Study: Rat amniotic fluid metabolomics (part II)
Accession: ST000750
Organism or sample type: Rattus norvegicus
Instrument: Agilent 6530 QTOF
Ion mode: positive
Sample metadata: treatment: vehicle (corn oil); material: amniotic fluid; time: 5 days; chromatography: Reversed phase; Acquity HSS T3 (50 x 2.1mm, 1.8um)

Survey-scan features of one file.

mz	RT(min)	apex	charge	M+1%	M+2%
923.713	28.44	2.6e3	-	-	-
191.022	28.44	2.3e3	-	-	-
170.993	28.45	1.8e3	-	-	-
127.981	28.45	6.2e3	-	-	-
147.952	28.45	2.9e3	-	-	-
147.955	28.46	3.5e3	-	-	-
272.947	28.48	3.3e3	-	-	-
369.353	28.48	2.9e3	-	-	-
874.737	28.49	2.3e3	-	-	-
290.932	28.49	2.1e3	-	-	-
191.020	28.49	2.0e3	-	-	-
337.107	28.49	1.8e3	-	-	-
157.085	28.50	2.0e3	-	-	-
213.135	28.50	1.8e3	-	-	-
147.979	28.53	1.7e3	-	-	-
170.988	28.54	1.9e3	-	-	-
874.726	28.55	2.1e3	-	-	-
178.948	28.55	2.1e3	-	-	-
305.019	28.57	2.3e3	-	-	-
337.236	28.59	1.8e3	-	-	-
823.678	28.60	2.1e3	-	-	-
337.108	28.60	1.9e3	-	-	-
873.697	28.61	3.4e3	-	-	-
143.026	28.61	2.9e3	-	-	-
128.981	28.61	2.5e3	-	-	-
229.943	28.62	3.3e3	-	-	-
902.759	28.62	2.4e3	-	-	-
167.065	28.63	5.9e3	-	-	-
337.104	28.64	1.7e3	-	-	-
336.223	28.65	2.8e3	-	-	-
252.128	28.65	1.7e3	-	-	-
905.749	28.66	1.7e3	-	-	-
182.971	28.68	3.5e3	-	-	-
147.956	28.68	3.1e3	-	-	-
270.937	28.68	1.9e3	-	-	-
239.153	28.68	1.8e3	-	-	-
305.018	28.70	2.5e3	-	-	-
127.980	28.72	5.7e3	-	-	-
143.030	28.72	2.9e3	-	-	-
143.027	28.73	2.8e3	-	-	-
